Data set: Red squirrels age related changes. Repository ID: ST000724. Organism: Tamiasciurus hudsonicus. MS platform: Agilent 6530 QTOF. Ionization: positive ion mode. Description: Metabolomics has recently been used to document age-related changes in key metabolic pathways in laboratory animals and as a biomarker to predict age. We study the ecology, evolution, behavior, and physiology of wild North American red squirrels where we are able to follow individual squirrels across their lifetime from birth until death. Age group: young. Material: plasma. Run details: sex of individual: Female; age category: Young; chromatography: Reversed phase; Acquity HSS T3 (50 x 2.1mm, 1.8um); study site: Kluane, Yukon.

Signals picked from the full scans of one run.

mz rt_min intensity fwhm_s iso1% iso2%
504.312 22.37 2.5e4 4 42 -
351.251 22.37 2.1e4 4 21 -
125.987 22.39 6.5e4 4 - -
143.960 22.39 3.4e4 5 - -
184.986 22.39 3.1e4 5 7 38
84.960 22.39 2.8e4 4 - -
529.350 22.40 7.1e4 3 35 7
471.347 22.40 4.9e4 3 31 27
429.306 22.40 4.3e4 2 - -
371.295 22.40 3.1e4 3 28 -
541.328 22.42 7.8e4 5 61 -
802.000 22.42 3.9e4 5 91 -
550.315 22.42 3.5e4 5 60 -
522.356 22.43 3.8e6 5 31 6
480.310 22.46 2.0e5 3 25 5
289.641 22.46 3.0e4 6 29 -
354.410 22.46 1.9e4 3 29 -
520.317 22.46 1.9e4 2 - -
544.338 22.47 7.2e5 7 29 -
280.655 22.47 9.7e4 7 31 -
502.291 22.47 4.0e4 3 26 -
455.352 22.47 3.5e4 3 34 -
548.369 22.47 2.0e4 3 - -
513.356 22.48 9.9e4 3 34 7
518.323 22.49 2.9e4 8 29 -
367.190 22.50 4.5e4 3 19 38
572.371 22.50 2.2e4 3 34 9
308.192 22.50 1.8e4 3 - -
438.299 22.52 2.5e4 3 - -
510.357 22.52 9.1e5 3 28 5
532.339 22.52 6.1e5 3 27 5
377.267 22.52 5.3e5 4 22 -
355.285 22.52 8.4e4 3 24 5
274.655 22.52 5.3e4 3 26 -
529.329 22.52 3.2e4 3 51 -
372.311 22.52 3.1e4 4 24 -
451.793 22.52 2.8e4 3 49 -
263.237 22.52 2.6e4 3 20 -
197.119 22.52 2.5e4 3 26 -
468.309 22.53 2.3e4 3 30 -
303.231 22.55 2.3e4 3 24 -
548.372 22.56 2.5e5 3 30 6
570.354 22.56 2.1e5 3 30 7
482.361 22.56 9.2e4 3 28 5
504.343 22.56 7.0e4 3 29 18
279.232 22.57 5.8e4 3 19 -
335.152 22.57 3.4e4 3 20 40
317.180 22.57 3.1e4 3 19 -
293.663 22.57 2.6e4 3 33 -
184.985 22.57 3.3e4 14 8 43
879.741 22.57 2.3e4 4 59 -
125.986 22.58 6.6e4 13 4 -
143.959 22.58 4.3e4 14 - -
84.960 22.58 2.7e4 13 - -
464.313 22.60 2.9e4 3 26 -
524.372 22.61 1.2e6 3 29 6
281.663 22.61 7.1e4 3 30 -
543.343 22.61 3.4e4 3 56 -
546.354 22.62 7.5e5 4 28 -
536.371 22.62 6.0e4 4 29 7
408.775 22.62 2.5e4 3 51 -
558.354 22.62 4.7e4 3 33 -
482.328 22.62 4.1e4 3 28 -
311.156 22.62 2.4e4 3 - -
352.180 22.63 5.4e4 3 22 38
293.180 22.63 4.3e4 3 20 -
704.448 22.63 1.8e4 4 43 16
508.378 22.64 1.3e5 3 27 -
530.360 22.64 1.0e5 3 35 11
879.743 22.65 4.4e4 3 58 18
282.279 22.65 2.3e4 3 - -
353.268 22.66 2.0e5 3 20 4
309.242 22.66 2.5e4 2 22 -
269.227 22.66 2.5e4 3 - -
321.242 22.66 2.3e4 2 - -
699.411 22.66 1.9e4 2 51 -
379.283 22.67 3.1e4 2 27 -
303.232 22.67 2.7e4 4 - -
281.663 22.67 9.1e4 5 28 -
311.163 22.67 1.9e4 5 - -
805.024 22.68 4.0e4 5 94 -
552.330 22.68 3.9e4 4 60 -
290.649 22.68 2.5e4 5 - -
814.009 22.69 1.9e4 4 81 -
524.372 22.70 3.4e6 5 31 6
482.325 22.72 1.2e5 4 25 4
543.344 22.72 8.2e4 5 60 -
504.307 22.72 2.3e4 3 28 -
808.032 22.72 1.9e4 5 89 -
329.248 22.73 2.1e4 3 28 -
459.809 22.74 3.0e4 3 47 -
305.248 22.74 2.8e4 4 23 -
421.784 22.74 2.4e4 5 55 -
546.355 22.75 2.0e6 3 31 6
357.302 22.75 1.0e5 3 22 4
339.290 22.75 4.4e4 3 23 -
374.328 22.75 3.1e4 3 27 -
693.461 22.75 1.9e4 3 54 53
379.284 22.76 1.4e6 3 23 3
675.488 22.76 2.1e4 3 - -
572.371 22.77 9.3e5 2 32 7
550.389 22.77 4.1e5 3 30 6
281.248 22.77 3.3e4 3 21 -
337.169 22.77 1.1e5 5 19 39
599.436 22.77 4.6e4 3 42 -
319.196 22.78 8.7e4 5 19 -
325.212 22.79 2.4e4 5 - -
538.389 22.80 3.1e4 4 - -
365.268 22.81 2.0e4 3 - -
508.376 22.82 1.8e4 3 39 -
466.331 22.83 7.4e4 3 27 -
488.312 22.83 2.0e4 3 26 -
143.959 22.84 5.9e4 6 - -
184.985 22.84 4.8e4 6 9 40
538.388 22.85 2.1e5 3 29 6
560.371 22.85 1.6e5 4 32 7
145.954 22.85 2.3e4 6 9 15
288.671 22.85 1.9e4 3 39 -
99.969 22.85 1.9e4 6 - -
532.376 22.88 3.7e5 2 29 6
510.394 22.88 1.5e5 3 29 6
395.222 22.88 1.2e5 4 22 39
468.346 22.88 9.8e4 3 30 5
732.481 22.88 6.1e4 3 39 12
490.329 22.88 3.4e4 3 - -
551.435 22.88 2.7e4 3 - -
678.471 22.88 2.0e4 4 48 16
700.453 22.88 1.9e4 3 - -
379.277 22.88 1.9e4 3 31 -
503.372 22.89 6.7e4 3 31 6
295.195 22.89 5.9e4 4 18 -
336.222 22.89 5.0e4 4 - -
354.196 22.89 3.2e4 4 25 45
379.218 22.89 2.8e4 4 31 -
431.315 22.91 1.1e5 3 25 -
585.380 22.91 8.9e4 6 34 12
569.385 22.91 7.3e4 4 34 13
409.331 22.91 2.4e4 3 29 -
567.371 22.95 4.9e4 8 34 -
563.269 22.95 2.8e4 4 40 -
583.367 22.96 1.8e5 5 31 -
369.352 22.96 2.4e4 55 31 -
879.745 22.97 2.7e5 13 61 19
380.211 22.97 1.2e5 5 21 40
321.212 22.97 1.0e5 4 21 -
671.576 22.97 7.8e4 18 48 13
603.468 22.97 6.2e4 4 40 11
546.358 22.97 6.0e4 3 - -
364.208 22.97 5.7e4 4 33 -
332.293 22.97 4.7e4 3 26 -
327.228 22.97 3.7e4 4 20 -
310.311 22.97 3.1e4 2 - -
339.192 22.97 3.1e4 4 - -
283.264 22.97 2.7e4 4 20 -
362.237 22.97 2.6e4 4 - -
378.205 22.97 2.3e4 4 - -
931.708 22.97 2.1e4 16 64 -
518.326 22.97 2.0e4 3 - -
381.298 22.97 1.6e5 3 26 7
812.545 22.97 2.3e4 4 52 -
574.387 22.98 1.9e5 2 31 6
647.571 22.98 5.4e4 3 42 12
552.405 22.99 7.8e4 3 31 7
874.787 23.04 1.8e4 16 - -
409.240 23.06 2.3e4 4 26 43
365.202 23.07 2.1e4 2 29 43
347.228 23.07 1.8e4 3 20 -
347.291 23.09 2.2e4 3 24 -
365.247 23.12 1.8e5 3 25 4
360.291 23.12 3.4e4 3 26 -
413.269 23.13 1.9e5 2 25 5
343.264 23.13 5.4e4 3 24 5
391.286 23.13 3.3e4 3 29 -
783.578 23.15 7.5e4 3 51 16
763.610 23.16 7.5e5 3 49 13
416.375 23.16 3.9e4 4 28 5
473.243 23.16 2.6e4 3 28 43
393.300 23.17 1.7e6 4 25 4
371.318 23.17 4.0e5 3 24 4
259.191 23.17 2.7e4 3 18 -
319.265 23.17 1.7e5 3 23 3
341.247 23.17 5.9e4 3 24 -
179.109 23.17 2.8e4 4 25 -
445.332 23.20 9.2e4 3 28 5
295.265 23.21 1.2e5 3 20 -
167.109 23.21 5.7e4 3 19 -
314.238 23.21 2.7e4 2 43 -
263.237 23.21 2.1e4 3 22 -
317.247 23.21 2.0e4 3 21 -
423.254 23.24 9.2e4 4 25 40
323.227 23.24 5.1e4 4 21 -
364.254 23.24 3.6e4 4 25 -
407.250 23.24 3.1e4 3 31 -
382.227 23.24 2.5e4 4 24 41
407.306 23.24 2.3e4 4 30 -
457.331 23.27 2.1e4 3 30 8
338.343 23.30 1.9e5 3 23 3
360.325 23.31 2.6e5 3 23 -
580.435 23.32 2.6e4 4 36 -
408.244 23.32 1.8e4 3 29 43
321.280 23.37 3.6e4 3 21 -
175.622 23.40 3.3e4 3 18 -
816.579 23.40 2.1e4 5 51 -
441.300 23.41 2.7e4 10 30 -
141.960 23.48 1.9e4 56 - -
297.280 23.50 5.2e4 3 21 -
188.630 23.50 2.6e4 3 25 -
168.117 23.50 2.6e4 3 21 -
816.579 23.51 1.9e4 3 53 -
541.355 23.52 2.1e4 3 29 10
525.361 23.52 1.9e4 3 35 14
671.576 23.54 7.3e4 33 48 14
186.981 23.56 2.5e4 56 - -
143.959 23.57 7.3e4 56 - -
184.986 23.57 6.2e4 56 - -
99.969 23.57 2.4e4 56 - -
84.960 23.57 4.0e4 57 - -
145.955 23.60 2.9e4 56 - -
485.362 23.61 2.0e5 4 31 6
445.369 23.61 7.4e4 3 31 6
125.986 23.62 9.9e4 56 - -
655.491 23.64 1.8e4 5 43 13
675.546 23.67 9.2e4 4 42 10
697.528 23.67 2.8e4 4 42 13
555.372 23.71 2.1e4 3 - -
608.467 23.72 2.3e4 3 37 9
140.995 23.72 2.1e4 56 - -
701.562 23.77 1.4e5 4 42 10
723.545 23.77 5.2e4 4 44 13
370.257 23.77 2.1e4 4 40 -
641.409 23.77 6.2e4 3 36 13
168.983 23.77 4.8e4 61 17 -
497.365 23.78 4.8e4 4 32 10
657.507 23.80 2.1e4 6 46 13
721.587 23.81 5.1e4 4 42 -
743.569 23.81 1.9e4 4 50 13
877.728 23.83 7.2e4 23 60 -
903.748 23.84 2.8e4 23 61 33
531.404 23.85 8.0e4 3 33 7
453.336 23.86 2.3e4 4 30 8
689.562 23.87 2.7e5 4 40 10
711.544 23.87 1.2e5 3 44 10
364.258 23.87 2.2e4 4 43 -
469.366 23.89 1.3e5 2 29 6
826.542 23.89 2.4e4 4 53 -
569.387 23.91 1.2e6 4 34 11
804.557 23.91 1.7e5 4 49 14
429.374 23.91 7.4e4 3 31 -
592.462 23.91 3.0e4 3 38 -
564.432 23.92 2.1e5 3 32 -
293.179 23.92 3.0e4 5 37 -
754.539 23.92 1.8e4 5 48 -
547.405 23.92 3.2e5 4 33 10
553.392 23.94 1.3e6 5 36 11
531.410 23.95 9.3e5 4 34 10
730.540 23.96 9.3e4 4 42 12
285.182 23.97 4.2e4 4 31 -
604.498 23.97 2.9e4 6 40 -
576.467 23.98 3.4e4 7 38 -
879.742 24.02 3.6e4 4 51 20
671.575 24.02 1.9e4 4 45 15
877.728 24.03 3.4e4 4 64 -
778.538 24.05 2.2e5 4 46 -
397.756 24.05 4.0e4 4 47 -
756.557 24.06 3.6e5 4 45 13
810.566 24.06 2.1e4 4 54 19
371.265 24.08 7.2e4 6 47 -
703.577 24.09 1.3e6 4 45 11
725.559 24.09 2.7e5 5 44 10
722.547 24.09 3.2e4 4 91 -
400.765 24.09 2.2e4 5 47 -
780.556 24.13 2.9e5 4 48 -
830.567 24.13 4.9e4 7 51 18
852.552 24.13 2.0e4 5 58 -
802.538 24.13 1.1e5 4 51 -
409.754 24.13 2.2e4 4 51 -
768.552 24.16 2.0e4 4 49 -
828.553 24.17 1.9e5 3 52 -
422.762 24.17 3.9e4 3 52 -
706.542 24.17 2.7e4 3 41 10
806.571 24.18 4.5e5 4 50 14
744.555 24.18 7.5e4 4 47 13
766.536 24.18 2.8e4 3 43 -
764.525 24.18 1.8e4 7 47 -
782.572 24.22 1.4e6 5 50 14
801.541 24.22 2.5e4 5 98 -
804.554 24.23 3.3e5 7 48 -
740.525 24.23 3.4e4 5 48 12
729.592 24.24 7.2e4 4 44 12
410.762 24.24 6.4e4 7 49 -
732.555 24.29 2.3e5 4 45 11
754.537 24.29 1.1e5 4 44 -
385.755 24.29 2.4e4 4 48 -
727.573 24.31 3.4e4 4 45 -
792.550 24.31 2.1e4 4 49 -
705.591 24.32 1.1e5 4 43 10
770.569 24.32 4.3e4 5 47 15
828.553 24.34 2.9e5 5 51 -
422.762 24.34 5.4e4 5 53 -
478.329 24.34 2.0e4 8 27 6
825.540 24.34 1.8e4 4 107 -
806.570 24.35 9.4e5 4 53 -
717.591 24.37 1.0e5 4 44 11
764.527 24.37 4.7e4 4 48 -
739.572 24.37 2.1e4 3 53 14
808.580 24.38 1.5e5 6 39 12
830.561 24.38 4.7e4 6 39 -
794.568 24.38 1.8e4 4 52 21
804.553 24.40 2.5e5 3 48 -
410.762 24.40 4.3e4 3 50 -
782.571 24.41 1.3e6 3 51 14
758.571 24.49 1.8e6 7 49 13
832.585 24.50 7.6e4 6 51 16
780.553 24.51 2.4e5 4 45 -
777.542 24.51 1.8e4 4 103 -
398.763 24.52 4.1e4 4 45 -
125.986 24.53 2.5e4 4 - -
143.959 24.53 1.8e4 5 - -
808.587 24.54 8.9e5 4 52 15
830.569 24.54 1.7e5 3 50 -
423.770 24.54 2.9e4 3 50 -
766.540 24.56 4.8e4 4 49 -
746.571 24.56 4.2e4 4 44 -
784.586 24.61 1.7e6 11 51 14
742.539 24.63 6.6e4 4 43 12
411.769 24.64 3.9e4 5 50 -
125.986 24.65 2.7e4 4 7 -
820.585 24.67 3.1e4 6 56 -
731.608 24.68 2.5e5 5 47 12
808.587 24.70 6.9e5 4 49 -
806.568 24.70 2.7e5 11 48 -
753.589 24.70 3.7e4 5 47 13
369.353 24.71 2.0e5 4 28 4
766.572 24.71 1.4e5 4 47 17
830.569 24.71 9.7e4 4 51 -
788.565 24.71 2.5e4 3 - -
834.601 24.72 1.1e5 6 54 14
818.569 24.73 4.3e4 4 50 -
796.587 24.73 3.0e5 4 51 15
724.529 24.73 1.4e5 4 45 12
756.553 24.73 8.8e4 5 40 -
792.585 24.73 2.9e4 4 56 -
746.514 24.73 2.0e4 3 - -
734.571 24.74 5.9e5 4 44 11
772.586 24.78 5.5e5 5 48 13
794.569 24.79 1.3e5 4 47 -
405.770 24.79 2.5e4 4 49 -
810.602 24.83 5.1e5 6 50 14
832.584 24.83 1.4e5 5 49 -
125.986 24.83 4.7e4 8 - -
143.959 24.83 2.9e4 8 - -
424.777 24.83 2.7e4 5 51 -
184.985 24.83 2.5e4 8 - -
168.982 24.83 2.0e4 8 17 -
790.569 24.83 2.3e4 4 57 -
84.960 24.83 1.9e4 8 - -
768.589 24.84 9.5e4 4 48 13
757.621 24.85 4.1e4 4 - -
750.543 24.86 6.1e4 4 48 13
744.590 24.88 4.3e4 7 48 14
760.586 24.91 1.8e6 7 49 13
782.569 24.94 2.7e5 8 46 -
779.558 24.94 2.2e4 6 91 -
478.330 24.94 2.0e4 5 26 7
780.573 24.94 1.9e4 4 39 -
399.770 24.95 4.5e4 5 47 -
125.986 24.97 4.0e4 7 - -
143.959 24.97 2.3e4 7 - -
184.986 24.98 2.1e4 7 8 38
794.607 24.98 1.3e5 5 50 16
816.584 24.98 3.5e4 4 53 21
834.603 24.99 5.6e5 4 52 18
856.584 24.99 1.3e5 4 53 18
436.778 24.99 2.4e4 4 58 -
745.620 25.02 5.5e4 4 46 12
798.601 25.02 4.3e4 5 53 17
792.568 25.02 4.0e4 4 49 -
808.584 25.03 1.8e5 4 49 -
770.606 25.03 7.6e4 4 44 -
412.777 25.03 2.8e4 4 52 -
810.601 25.08 9.3e5 4 53 14
832.582 25.08 8.5e4 4 50 -
768.554 25.10 4.4e4 4 48 -
786.602 25.18 1.7e6 9 50 14
744.555 25.20 1.0e5 4 44 12
808.584 25.22 2.2e5 7 49 -
412.778 25.23 3.9e4 8 53 -
836.618 25.24 2.2e5 5 54 18
858.599 25.24 5.5e4 5 53 21
720.591 25.24 2.6e4 5 45 13
774.602 25.29 2.5e5 6 46 13
796.588 25.30 8.1e4 6 46 15
758.599 25.30 2.0e4 6 58 -
818.601 25.35 2.1e4 7 55 -
776.565 25.38 3.0e4 4 49 17
768.587 25.38 3.4e4 5 48 -
746.607 25.40 9.6e4 6 50 12
425.785 25.42 4.2e4 8 54 -
812.618 25.43 9.0e5 9 53 15
834.600 25.43 2.4e5 10 51 -
